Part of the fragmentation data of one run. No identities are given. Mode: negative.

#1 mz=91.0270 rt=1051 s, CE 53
- Strong [above 50% of base peak]: 84.2348 / 80.1839

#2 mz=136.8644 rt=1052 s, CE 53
- Medium [10-50%]: 93.0355 / 91.9894 / 79.0948
- Strong [above 50% of base peak]: 136.8641

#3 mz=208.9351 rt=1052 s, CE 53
- Medium [10-50%]: 196.0522 / 91.9871 / 94.0718 / 57.9747 / 55.9554
- Strong [above 50% of base peak]: 68.9959 / 91.9919

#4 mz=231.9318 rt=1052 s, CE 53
- Medium [10-50%]: 99.9269 / 65.0337 / 96.8286 / 79.5634
- Strong [above 50% of base peak]: 61.9884

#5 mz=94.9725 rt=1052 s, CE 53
- Strong [above 50% of base peak]: 91.9893 / 86.5092 / 86.6912 / 50.1272 / 56.4546

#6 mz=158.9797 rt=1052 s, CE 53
- Strong [above 50% of base peak]: 61.9885 / 68.9961 / 130.9855 / 91.9938 / 78.9344

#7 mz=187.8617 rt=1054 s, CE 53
- Weak [below 10%]: 187.8616 / 91.9924 / 103.1288 / 146.9494
- Medium [10-50%]: 141.8695 / 159.8802
- Strong [above 50% of base peak]: 61.9883

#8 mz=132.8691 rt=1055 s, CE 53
- Weak [below 10%]: 91.9895 / 60.0758
- Medium [10-50%]: 68.9958
- Strong [above 50% of base peak]: 132.8693

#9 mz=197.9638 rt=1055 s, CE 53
- Weak [below 10%]: 103.9779 / 141.1769
- Medium [10-50%]: 68.9958
- Strong [above 50% of base peak]: 61.9884

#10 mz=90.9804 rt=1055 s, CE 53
- Strong [above 50% of base peak]: 67.1155 / 51.6895

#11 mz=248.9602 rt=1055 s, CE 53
- Medium [10-50%]: 246.1940 / 73.7294 / 81.5594 / 76.6213 / 72.9779 / 68.2799
- Strong [above 50% of base peak]: 91.9914

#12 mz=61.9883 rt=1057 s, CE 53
- Strong [above 50% of base peak]: 61.9883

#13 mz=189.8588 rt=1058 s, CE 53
- Weak [below 10%]: 189.8585 / 175.9289
- Medium [10-50%]: 143.8665 / 161.8771
- Strong [above 50% of base peak]: 61.9883

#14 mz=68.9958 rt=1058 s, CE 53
- Strong [above 50% of base peak]: 54.2090

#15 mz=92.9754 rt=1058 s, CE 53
- Strong [above 50% of base peak]: 55.9692 / 65.0146 / 67.5214 / 69.7681

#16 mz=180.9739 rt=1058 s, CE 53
- Medium [10-50%]: 83.0259 / 99.0396 / 87.9256 / 71.9874 / 55.0478
- Strong [above 50% of base peak]: 92.9211

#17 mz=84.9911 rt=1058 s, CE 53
- Medium [10-50%]: 75.9563 / 59.8880 / 54.0300
- Strong [above 50% of base peak]: 84.9913

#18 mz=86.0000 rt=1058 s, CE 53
- Medium [10-50%]: 79.5035 / 51.7249 / 74.4005 / 67.8886 / 82.7336
- Strong [above 50% of base peak]: 86.0001

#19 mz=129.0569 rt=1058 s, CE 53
- Weak [below 10%]: 119.1406 / 66.9800 / 71.8931 / 68.9072
- Medium [10-50%]: 91.9900 / 61.9885 / 58.0256
- Strong [above 50% of base peak]: 84.9436

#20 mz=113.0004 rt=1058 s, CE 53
- Strong [above 50% of base peak]: 68.9958

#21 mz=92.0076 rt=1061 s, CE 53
- Strong [above 50% of base peak]: 70.3199 / 51.2553

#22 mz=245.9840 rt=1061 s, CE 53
- Strong [above 50% of base peak]: 61.9883

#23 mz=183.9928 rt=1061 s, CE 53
- Weak [below 10%]: 112.9873 / 52.0302
- Medium [10-50%]: 113.9904
- Strong [above 50% of base peak]: 68.9958 / 69.9993

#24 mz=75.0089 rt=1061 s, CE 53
- Weak [below 10%]: 73.0775 / 50.0639 / 61.1919 / 59.6816
- Strong [above 50% of base peak]: 75.0091

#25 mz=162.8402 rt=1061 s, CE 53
- Medium [10-50%]: 118.9938 / 90.8648 / 75.9877
- Strong [above 50% of base peak]: 162.8409 / 61.9884

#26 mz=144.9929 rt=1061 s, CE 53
- Medium [10-50%]: 78.9663 / 119.2786 / 88.6851 / 90.4983 / 58.5186 / 53.2341 / 60.8387 / 52.1540
- Strong [above 50% of base peak]: 80.9962

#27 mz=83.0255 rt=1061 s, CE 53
- Weak [below 10%]: 53.8839 / 66.2880 / 57.4308 / 57.3674
- Strong [above 50% of base peak]: 83.0257

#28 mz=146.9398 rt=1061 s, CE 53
- Strong [above 50% of base peak]: 61.9883

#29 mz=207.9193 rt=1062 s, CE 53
- Medium [10-50%]: 91.9912 / 206.1795 / 105.2651 / 64.8528 / 78.3538 / 104.4597 / 53.6923 / 60.1677 / 60.5105 / 56.2629
- Strong [above 50% of base peak]: 61.9882

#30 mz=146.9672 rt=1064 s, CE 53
- Strong [above 50% of base peak]: 61.9883

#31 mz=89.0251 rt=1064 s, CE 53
- Weak [below 10%]: 86.6952 / 68.7864 / 75.3731 / 75.6863 / 63.6282 / 58.6037
- Strong [above 50% of base peak]: 89.0251

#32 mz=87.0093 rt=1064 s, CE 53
- Medium [10-50%]: 56.7828 / 50.3100
- Strong [above 50% of base peak]: 87.0093

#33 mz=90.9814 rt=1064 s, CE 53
- Strong [above 50% of base peak]: 63.0096

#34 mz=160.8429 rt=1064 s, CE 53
- Medium [10-50%]: 91.9911 / 114.0325 / 73.0519 / 61.0837
- Strong [above 50% of base peak]: 160.8437

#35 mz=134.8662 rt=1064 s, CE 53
- Weak [below 10%]: 64.7708 / 82.8776 / 52.6826 / 56.1055 / 57.3521
- Strong [above 50% of base peak]: 134.8669

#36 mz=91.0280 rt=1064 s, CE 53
- Strong [above 50% of base peak]: 56.3919

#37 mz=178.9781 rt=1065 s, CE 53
- Weak [below 10%]: 118.2875 / 93.8599 / 76.1717 / 60.0136 / 84.7896
- Strong [above 50% of base peak]: 84.9913

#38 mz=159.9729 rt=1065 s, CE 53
- Weak [below 10%]: 141.8694 / 82.8970 / 84.1164 / 130.9666
- Strong [above 50% of base peak]: 61.9883

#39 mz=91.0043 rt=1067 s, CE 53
- Strong [above 50% of base peak]: 69.7554 / 60.8586 / 52.4435

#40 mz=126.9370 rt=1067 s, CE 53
- Weak [below 10%]: 91.9918 / 77.1016 / 126.9369
- Strong [above 50% of base peak]: 82.9466

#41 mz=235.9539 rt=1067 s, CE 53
- Strong [above 50% of base peak]: 61.9883

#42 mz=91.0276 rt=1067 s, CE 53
- Strong [above 50% of base peak]: 63.0760 / 78.9121 / 52.9306 / 69.9011 / 58.9883 / 70.9874 / 56.8994 / 75.0569 / 61.0803 / 57.9383 / 56.8967 / 50.0396

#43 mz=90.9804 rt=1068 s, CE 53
- Strong [above 50% of base peak]: 69.4379 / 60.5830 / 54.9674 / 55.2592

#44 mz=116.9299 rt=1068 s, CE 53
- Medium [10-50%]: 108.7175 / 88.7080 / 88.4541 / 68.5714
- Strong [above 50% of base peak]: 99.9268 / 116.9300

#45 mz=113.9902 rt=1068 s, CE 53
- Medium [10-50%]: 91.9880 / 107.1002
- Strong [above 50% of base peak]: 68.9959 / 69.9994

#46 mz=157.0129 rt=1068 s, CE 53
- Medium [10-50%]: 91.9870 / 72.0940 / 150.9055
- Strong [above 50% of base peak]: 91.9923 / 89.0249

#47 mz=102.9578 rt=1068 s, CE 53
- Strong [above 50% of base peak]: 61.9883 / 90.2358 / 91.8824 / 98.5429 / 66.3439 / 65.1285 / 65.9178 / 68.5570

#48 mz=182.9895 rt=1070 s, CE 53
- Medium [10-50%]: 112.9870
- Strong [above 50% of base peak]: 68.9959

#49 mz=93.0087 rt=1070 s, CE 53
- Strong [above 50% of base peak]: 80.2620 / 65.6429 / 65.0920 / 52.0075

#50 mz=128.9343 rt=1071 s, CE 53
- Weak [below 10%]: 91.9899 / 124.5472 / 98.7402 / 109.2759 / 67.8336 / 61.3246 / 100.4977 / 87.6002
- Strong [above 50% of base peak]: 84.9436

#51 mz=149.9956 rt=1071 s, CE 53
- Strong [above 50% of base peak]: 91.9911 / 106.0062 / 56.0671 / 90.2157 / 114.7878 / 109.5517 / 120.6246 / 71.2183

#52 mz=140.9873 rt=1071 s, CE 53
- Strong [above 50% of base peak]: 105.4253 / 58.4165 / 57.8127 / 54.4952

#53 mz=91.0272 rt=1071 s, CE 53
- Strong [above 50% of base peak]: 52.5879 / 65.0404 / 71.8879 / 81.7798 / 50.2378 / 53.9920

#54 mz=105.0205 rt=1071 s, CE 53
- Weak [below 10%]: 86.9716 / 85.5021 / 64.0768
- Strong [above 50% of base peak]: 59.0138

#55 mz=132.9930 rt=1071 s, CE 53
- Medium [10-50%]: 112.9872 / 108.8830 / 126.1206 / 55.0375
- Strong [above 50% of base peak]: 68.9958

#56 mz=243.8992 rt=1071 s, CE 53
- Weak [below 10%]: 59.8450 / 122.7837
- Medium [10-50%]: 91.9925 / 188.6594 / 147.9362
- Strong [above 50% of base peak]: 61.9884

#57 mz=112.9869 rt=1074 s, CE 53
- Weak [below 10%]: 112.9870
- Strong [above 50% of base peak]: 68.9959

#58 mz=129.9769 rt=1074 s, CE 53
- Strong [above 50% of base peak]: 61.9883

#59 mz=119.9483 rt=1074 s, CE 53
- Weak [below 10%]: 91.9907 / 95.9519 / 91.1253 / 91.0266 / 60.8951
- Strong [above 50% of base peak]: 61.9883

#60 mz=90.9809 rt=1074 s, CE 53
- Strong [above 50% of base peak]: 65.4040 / 66.2481 / 57.4626

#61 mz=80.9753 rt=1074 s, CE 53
- Strong [above 50% of base peak]: 77.8994 / 60.0883 / 60.1308 / 72.8077 / 74.1727 / 64.8278

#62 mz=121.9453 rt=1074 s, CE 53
- Medium [10-50%]: 94.0306 / 61.9857 / 91.9920
- Strong [above 50% of base peak]: 61.9883

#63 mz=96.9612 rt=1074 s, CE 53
- Medium [10-50%]: 78.9595 / 79.9579 / 91.9915
- Strong [above 50% of base peak]: 96.9612

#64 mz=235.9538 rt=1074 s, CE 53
- Weak [below 10%]: 67.3882 / 50.3078 / 69.1472 / 53.2765
- Medium [10-50%]: 227.5721
- Strong [above 50% of base peak]: 61.9883

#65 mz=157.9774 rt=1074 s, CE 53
- Weak [below 10%]: 91.9926 / 144.9454 / 141.0759 / 78.9077 / 118.9494
- Strong [above 50% of base peak]: 61.9883

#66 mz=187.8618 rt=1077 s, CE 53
- Weak [below 10%]: 187.8619 / 91.9902 / 181.9558
- Medium [10-50%]: 159.8799
- Strong [above 50% of base peak]: 61.9883 / 141.8694

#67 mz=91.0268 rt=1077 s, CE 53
- Strong [above 50% of base peak]: 55.2409

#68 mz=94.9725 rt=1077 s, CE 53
- Medium [10-50%]: 74.5516 / 71.7342
- Strong [above 50% of base peak]: 91.9907 / 82.9730 / 78.7249

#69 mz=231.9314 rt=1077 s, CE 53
- Weak [below 10%]: 143.9210
- Medium [10-50%]: 99.9270 / 91.9910 / 116.0050
- Strong [above 50% of base peak]: 61.9883

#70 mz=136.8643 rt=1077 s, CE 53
- Medium [10-50%]: 93.0355 / 91.9902 / 90.0586
- Strong [above 50% of base peak]: 136.8651

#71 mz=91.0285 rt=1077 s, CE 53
- Strong [above 50% of base peak]: 52.1540

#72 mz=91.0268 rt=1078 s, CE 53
- Strong [above 50% of base peak]: 83.1825 / 55.4237 / 68.8053 / 74.1886

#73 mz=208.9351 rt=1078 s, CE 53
- Medium [10-50%]: 61.9884 / 91.9884 / 91.9933
- Strong [above 50% of base peak]: 68.9958

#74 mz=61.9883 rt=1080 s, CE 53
- Strong [above 50% of base peak]: 61.9884

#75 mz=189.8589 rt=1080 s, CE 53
- Weak [below 10%]: 189.8595 / 159.9658 / 91.0072
- Medium [10-50%]: 161.8771
- Strong [above 50% of base peak]: 61.9883 / 143.8666

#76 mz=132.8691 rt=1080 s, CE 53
- Weak [below 10%]: 91.9934 / 90.9344 / 60.0349
- Medium [10-50%]: 68.9958 / 112.9872
- Strong [above 50% of base peak]: 132.8693

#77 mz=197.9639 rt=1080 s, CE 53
- Weak [below 10%]: 103.9779 / 91.9910 / 162.8004 / 54.9970
- Medium [10-50%]: 68.9958
- Strong [above 50% of base peak]: 61.9883

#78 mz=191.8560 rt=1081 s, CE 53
- Medium [10-50%]: 163.8743 / 145.8638 / 74.0411
- Strong [above 50% of base peak]: 61.9883

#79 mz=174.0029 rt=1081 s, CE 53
- Weak [below 10%]: 77.0338 / 61.4014
- Medium [10-50%]: 156.7240 / 91.9889 / 98.6145 / 117.2115
- Strong [above 50% of base peak]: 61.9884

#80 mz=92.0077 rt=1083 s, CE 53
- Strong [above 50% of base peak]: 60.3711 / 68.5908 / 54.5827 / 69.3160

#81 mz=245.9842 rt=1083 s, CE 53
- Strong [above 50% of base peak]: 61.9883

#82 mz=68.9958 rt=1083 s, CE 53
- Medium [10-50%]: 68.0779
- Strong [above 50% of base peak]: 69.0096

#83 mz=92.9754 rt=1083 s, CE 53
- Strong [above 50% of base peak]: 71.9232 / 84.1229 / 50.0119 / 55.5955 / 56.3297 / 52.5629 / 53.4552

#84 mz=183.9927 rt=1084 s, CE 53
- Medium [10-50%]: 69.9992 / 113.9902 / 112.9876 / 91.9925
- Strong [above 50% of base peak]: 68.9958

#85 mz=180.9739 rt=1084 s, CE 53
- Medium [10-50%]: 153.9167 / 68.9959 / 61.9433 / 93.0450
- Strong [above 50% of base peak]: 92.9209 / 83.0253

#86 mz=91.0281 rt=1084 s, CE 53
- Strong [above 50% of base peak]: 70.4007 / 83.8890 / 51.6053

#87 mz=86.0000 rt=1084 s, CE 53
- Medium [10-50%]: 74.4208 / 51.7743
- Strong [above 50% of base peak]: 86.0003

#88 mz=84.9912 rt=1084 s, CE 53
- Medium [10-50%]: 51.1889 / 62.3474
- Strong [above 50% of base peak]: 84.9909

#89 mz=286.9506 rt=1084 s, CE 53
- Medium [10-50%]: 91.9931 / 91.9883 / 214.9156 / 234.7726 / 185.0108 / 191.9665 / 99.1364 / 192.0319
- Strong [above 50% of base peak]: 68.9957

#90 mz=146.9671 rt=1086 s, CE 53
- Strong [above 50% of base peak]: 61.9883

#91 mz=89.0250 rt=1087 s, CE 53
- Weak [below 10%]: 54.4853
- Strong [above 50% of base peak]: 89.0251

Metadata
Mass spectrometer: Thermo Q Exactive Orbitrap
Sample: run type: blank
Data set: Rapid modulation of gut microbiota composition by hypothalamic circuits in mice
